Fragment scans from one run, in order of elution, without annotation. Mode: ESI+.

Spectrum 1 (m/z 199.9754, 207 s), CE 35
mz: [181.1128,176.9596,159.9984,158.9733,158.1351,155.0495]
y: [3,2,9,100,26,3]

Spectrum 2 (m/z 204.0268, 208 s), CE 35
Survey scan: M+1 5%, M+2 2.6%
mz: [180.8989,163.0160]
y: [25,100]

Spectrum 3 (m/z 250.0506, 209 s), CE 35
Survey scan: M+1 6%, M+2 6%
mz: [235.0474,234.2197,231.9744,226.9828,226.2674,208.9437,188.9910]
y: [24,18,5,24,2,100,3]

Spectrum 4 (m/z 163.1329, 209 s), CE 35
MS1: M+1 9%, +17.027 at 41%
mz: [153.8231,146.9230,145.1714,135.0101,119.0663,117.0225,107.1076,101.1103]
y: [2,10,12,32,10,3,100,9]

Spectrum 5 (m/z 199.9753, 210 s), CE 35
mz: [183.0434,181.0543,176.8029,159.9414,159.0225,158.1343,155.1343,74.0968]
y: [3,2,3,7,100,27,3,5]

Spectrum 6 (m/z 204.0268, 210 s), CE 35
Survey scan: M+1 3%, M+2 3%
mz: [181.0207,163.0703]
y: [25,100]

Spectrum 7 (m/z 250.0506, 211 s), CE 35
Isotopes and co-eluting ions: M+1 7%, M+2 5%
mz: [234.9791,234.1745,232.1155,226.9325,210.9484,209.0751,204.0380,188.9997]
y: [27,14,5,25,3,100,2,2]

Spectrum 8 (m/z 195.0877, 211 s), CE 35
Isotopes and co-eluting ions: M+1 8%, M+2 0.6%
mz: [184.1429,179.0580,178.0797,172.8070,160.1323,154.9367,152.0594,138.0771,134.1283]
y: [2,2,15,4,4,100,4,30,2]

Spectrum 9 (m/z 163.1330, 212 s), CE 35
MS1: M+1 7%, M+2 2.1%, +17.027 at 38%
mz: [147.1146,137.0660,135.1058,122.0468,121.1187,119.0815,117.0788,107.0058,101.0132,89.0283]
y: [6,3,33,3,6,8,6,100,10,31]

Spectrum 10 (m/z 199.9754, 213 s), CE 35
mz: [183.0210,181.0611,176.8886,160.0319,159.0227,158.0211,155.0992,74.0742]
y: [2,3,3,10,100,23,3,4]

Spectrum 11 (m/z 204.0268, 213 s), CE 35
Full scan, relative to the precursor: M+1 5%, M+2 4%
mz: [187.0850,181.0429,163.0786]
y: [2,27,100]

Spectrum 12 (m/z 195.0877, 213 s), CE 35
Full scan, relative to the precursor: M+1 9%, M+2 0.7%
mz: [183.9218,179.0636,178.0390,172.9002,154.9401,152.1342,139.0811,138.1005,111.1504,89.0955]
y: [3,4,15,5,100,3,84,30,2,2]

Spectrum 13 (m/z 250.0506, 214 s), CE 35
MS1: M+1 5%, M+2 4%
mz: [234.9466,234.1440,232.0084,227.0987,211.0011,209.0887,204.0309,193.0829]
y: [35,12,6,22,3,100,3,2]

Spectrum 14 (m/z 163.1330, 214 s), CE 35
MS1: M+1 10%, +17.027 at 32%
mz: [153.1516,146.9895,145.1648,135.1303,121.1186,119.0250,117.0398,107.1031,101.0172,89.0120]
y: [4,6,13,30,7,15,6,100,8,33]

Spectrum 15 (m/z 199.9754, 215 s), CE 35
mz: [182.9924,181.1003,176.8696,159.9736,158.9932,158.1238,155.0244]
y: [3,3,3,10,100,29,4]

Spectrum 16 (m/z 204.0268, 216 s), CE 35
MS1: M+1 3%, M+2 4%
mz: [180.9625,163.1027,157.9558]
y: [22,100,2]

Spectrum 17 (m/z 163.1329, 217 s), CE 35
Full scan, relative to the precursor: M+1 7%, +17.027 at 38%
mz: [153.0285,147.0760,145.0802,135.0898,121.1499,119.1116,117.0989,107.0763,101.1225,89.1164]
y: [4,7,12,29,6,12,4,100,7,30]

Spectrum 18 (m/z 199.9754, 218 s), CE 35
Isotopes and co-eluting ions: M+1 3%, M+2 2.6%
mz: [183.0103,181.0670,176.8758,160.0275,159.0185,158.1089,155.1192,74.1092]
y: [2,2,3,10,100,26,4,5]

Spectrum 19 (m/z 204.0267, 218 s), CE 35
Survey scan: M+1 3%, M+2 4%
mz: [186.9829,180.9496,163.0440]
y: [2,27,100]

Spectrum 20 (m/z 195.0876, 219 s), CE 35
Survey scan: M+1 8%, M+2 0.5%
mz: [179.1363,178.1178,172.9752,168.0835,155.0248,152.0845,151.0944,139.1224,138.1410,134.0555]
y: [2,20,6,3,100,5,3,94,38,2]

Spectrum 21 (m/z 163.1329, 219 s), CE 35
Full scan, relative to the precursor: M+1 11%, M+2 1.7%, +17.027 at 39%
mz: [153.0710,146.9990,145.0585,135.0323,121.1599,119.0067,117.0431,107.1180,101.0638,89.0775]
y: [4,7,13,27,3,9,2,100,9,28]

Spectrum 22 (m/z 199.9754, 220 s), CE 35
mz: [182.9523,181.0506,160.0489,158.9755,158.0240,155.0335]
y: [2,3,8,100,22,3]

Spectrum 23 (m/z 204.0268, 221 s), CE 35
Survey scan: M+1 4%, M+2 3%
mz: [180.9564,163.0030]
y: [25,100]

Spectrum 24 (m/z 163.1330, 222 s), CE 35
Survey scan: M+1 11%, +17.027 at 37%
mz: [147.0354,145.0043,142.0319,135.1089,122.0717,121.0621,119.0276,117.0571,107.1328,101.0459]
y: [7,11,3,34,3,8,11,4,100,5]

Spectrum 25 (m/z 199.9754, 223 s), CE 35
mz: [183.0151,181.1295,176.8578,160.0362,159.0183,158.0142,155.0956]
y: [3,3,3,8,100,24,5]

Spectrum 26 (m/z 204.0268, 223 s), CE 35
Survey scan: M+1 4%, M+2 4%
mz: [187.0270,180.9455,163.0126,158.1224]
y: [2,27,100,2]

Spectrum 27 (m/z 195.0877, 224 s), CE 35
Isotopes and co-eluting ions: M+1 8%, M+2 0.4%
mz: [187.1105,178.9886,178.0316,172.8292,160.0526,155.0017,152.1345,139.1400,138.1459]
y: [3,2,18,4,3,100,2,96,25]

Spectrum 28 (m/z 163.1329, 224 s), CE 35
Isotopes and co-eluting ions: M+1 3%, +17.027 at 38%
mz: [152.9704,147.0170,145.0482,135.0405,121.9695,119.1147,116.9840,107.0502,101.1210,89.0915]
y: [3,8,16,32,3,8,3,100,7,26]

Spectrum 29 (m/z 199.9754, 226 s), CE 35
mz: [183.0117,181.0914,176.8843,159.9833,159.0006,158.1461,155.0947]
y: [2,3,3,10,100,27,4]

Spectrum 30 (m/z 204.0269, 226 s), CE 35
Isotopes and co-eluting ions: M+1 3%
mz: [180.9739,163.0113]
y: [25,100]

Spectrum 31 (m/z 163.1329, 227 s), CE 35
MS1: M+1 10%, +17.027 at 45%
mz: [153.0226,147.0905,145.0782,135.0308,119.0631,117.0234,107.0815,101.0590,89.0708]
y: [2,9,16,29,8,4,100,8,33]

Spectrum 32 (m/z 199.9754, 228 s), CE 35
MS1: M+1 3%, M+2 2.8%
mz: [183.0344,181.0092,176.8536,159.9649,158.9839,158.1576,155.0962,100.1331]
y: [3,3,3,12,100,34,4,2]

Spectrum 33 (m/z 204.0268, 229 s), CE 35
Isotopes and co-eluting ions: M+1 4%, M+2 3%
mz: [180.9249,163.0067]
y: [25,100]

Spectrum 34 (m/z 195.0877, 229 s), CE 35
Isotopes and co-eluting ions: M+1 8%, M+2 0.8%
mz: [178.0667,172.9499,159.9995,154.9966,152.0747,139.0818,138.0925]
y: [20,5,2,100,5,76,29]

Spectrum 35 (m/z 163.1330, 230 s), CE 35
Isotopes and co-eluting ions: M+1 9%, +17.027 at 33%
mz: [152.9935,147.1028,145.0724,135.1214,121.0867,119.0659,117.0304,107.0512,101.0634,89.0643]
y: [3,7,12,32,4,12,7,100,7,34]

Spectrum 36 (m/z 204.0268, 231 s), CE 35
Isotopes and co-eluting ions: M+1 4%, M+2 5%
mz: [180.9840,163.0342,157.9821]
y: [24,100,2]

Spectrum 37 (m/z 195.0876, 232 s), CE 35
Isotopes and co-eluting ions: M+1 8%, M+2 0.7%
mz: [178.0049,173.0018,154.9725,152.0489,138.0885]
y: [17,3,100,3,31]

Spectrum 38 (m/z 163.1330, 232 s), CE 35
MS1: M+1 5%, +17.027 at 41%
mz: [147.0388,145.0345,142.0368,135.0494,121.1588,119.1155,117.1203,107.0423,101.0361,89.1115]
y: [6,14,5,35,8,11,5,100,10,30]

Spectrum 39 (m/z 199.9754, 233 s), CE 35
mz: [183.0007,181.1243,176.9734,159.9951,159.0216,158.1206,155.0516]
y: [2,3,3,12,100,27,3]

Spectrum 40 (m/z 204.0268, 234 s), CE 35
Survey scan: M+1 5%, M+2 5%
mz: [181.0473,176.0493,163.0299]
y: [27,2,100]

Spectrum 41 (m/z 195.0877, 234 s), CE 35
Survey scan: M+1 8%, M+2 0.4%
mz: [179.1288,178.0995,172.9484,160.0818,154.9641,152.1528,139.1027,138.0800]
y: [3,20,4,2,99,4,100,37]

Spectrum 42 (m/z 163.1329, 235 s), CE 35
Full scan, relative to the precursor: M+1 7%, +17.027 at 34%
mz: [152.8779,147.0850,145.0754,137.0600,135.0436,119.0831,117.1194,107.1109,100.9906,89.0684]
y: [4,7,13,2,32,10,3,100,6,27]

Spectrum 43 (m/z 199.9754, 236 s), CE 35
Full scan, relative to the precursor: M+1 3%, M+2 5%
mz: [183.0638,181.1027,176.8516,160.0067,158.9638,157.9986,155.0721,74.0518]
y: [3,3,3,10,100,24,4,5]

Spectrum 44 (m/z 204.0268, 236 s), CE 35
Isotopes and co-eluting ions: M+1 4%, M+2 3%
mz: [187.0166,180.9483,163.0192]
y: [3,27,100]

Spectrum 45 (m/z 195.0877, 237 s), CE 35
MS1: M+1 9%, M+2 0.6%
mz: [179.0559,177.9937,172.9829,154.9513,152.0306,139.1104,138.0739,134.1111]
y: [3,17,4,95,4,100,35,2]

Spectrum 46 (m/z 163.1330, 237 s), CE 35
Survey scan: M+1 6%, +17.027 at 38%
mz: [152.9268,147.0776,144.9911,135.1368,121.1049,118.9917,117.0419,107.1143,101.0524,89.0879]
y: [5,11,12,33,8,8,4,100,7,36]

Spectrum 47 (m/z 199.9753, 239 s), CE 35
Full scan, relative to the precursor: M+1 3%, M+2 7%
mz: [182.9593,181.0896,159.9700,158.9841,158.0101,154.9324,74.0744]
y: [3,3,8,100,21,4,5]

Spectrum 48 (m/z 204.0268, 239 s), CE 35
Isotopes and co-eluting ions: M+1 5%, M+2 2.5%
mz: [180.9439,163.0150]
y: [24,100]

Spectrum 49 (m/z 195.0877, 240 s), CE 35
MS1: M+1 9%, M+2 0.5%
mz: [178.1421,173.0022,160.0894,155.0040,152.1586,139.0976,138.1450,114.0190]
y: [16,3,2,100,3,87,27,2]

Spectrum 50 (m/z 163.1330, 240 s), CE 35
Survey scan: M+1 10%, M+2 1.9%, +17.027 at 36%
mz: [153.1091,147.0860,145.1055,135.0977,121.1179,119.0953,117.0576,107.1170,101.0487,89.0457]
y: [3,9,14,30,7,9,7,100,8,29]

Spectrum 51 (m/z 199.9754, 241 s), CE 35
mz: [183.0152,180.9586,160.0174,159.0204,158.1290,155.0665]
y: [3,3,10,100,28,4]

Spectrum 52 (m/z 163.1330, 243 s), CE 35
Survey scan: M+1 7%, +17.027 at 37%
mz: [147.1162,145.0789,142.1303,135.1065,122.0443,121.0907,119.0282,107.0634,101.0298,89.0718]
y: [9,11,4,32,2,6,9,100,6,28]

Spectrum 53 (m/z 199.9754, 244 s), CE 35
mz: [183.0085,181.1199,176.8211,160.0030,158.9621,158.0055,154.9681]
y: [3,3,3,7,100,20,5]

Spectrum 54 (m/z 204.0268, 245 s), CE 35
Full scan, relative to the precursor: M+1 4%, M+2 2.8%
mz: [186.9581,181.0061,163.0200]
y: [2,25,100]

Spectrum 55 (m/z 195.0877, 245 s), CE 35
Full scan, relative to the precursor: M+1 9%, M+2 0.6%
mz: [179.2047,178.0539,172.9923,155.0767,152.0938,149.9740,139.0767,138.0757]
y: [4,12,5,100,4,2,86,30]

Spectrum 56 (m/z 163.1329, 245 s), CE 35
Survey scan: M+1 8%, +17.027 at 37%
mz: [147.0527,145.1256,135.0006,122.0806,121.1075,119.0095,117.1077,107.1037,101.0607,89.1186]
y: [10,12,27,2,4,7,5,100,7,31]

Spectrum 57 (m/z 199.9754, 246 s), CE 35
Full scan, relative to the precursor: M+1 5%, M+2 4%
mz: [183.0023,181.1267,176.8928,159.9908,159.0100,157.9667,155.0439,74.0716]
y: [4,3,4,10,100,20,3,5]

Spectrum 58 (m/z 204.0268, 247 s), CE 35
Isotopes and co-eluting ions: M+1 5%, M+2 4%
mz: [180.9867,163.0220]
y: [27,100]

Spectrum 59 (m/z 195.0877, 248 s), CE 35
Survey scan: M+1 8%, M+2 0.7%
mz: [187.0753,179.1236,178.0514,172.8755,155.0157,152.0847,139.0919,138.0971,134.0416]
y: [2,5,24,6,100,7,93,31,2]

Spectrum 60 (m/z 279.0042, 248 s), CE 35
mz: [263.2549,260.8113,237.7967,235.0338,206.9446,205.0135,201.1577,193.1381,166.9572,149.1739]
y: [9,27,100,15,15,81,10,11,13,22]

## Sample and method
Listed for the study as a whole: Physcomitrium patens, blank sample
Instrument: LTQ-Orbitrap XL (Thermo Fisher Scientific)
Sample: treatment: 34S treatment; strain: Gransden; tissue: gametophore; organism: Physcomitrium patens
Data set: Physcomitrella patens metabolite analysis using stable isotopes
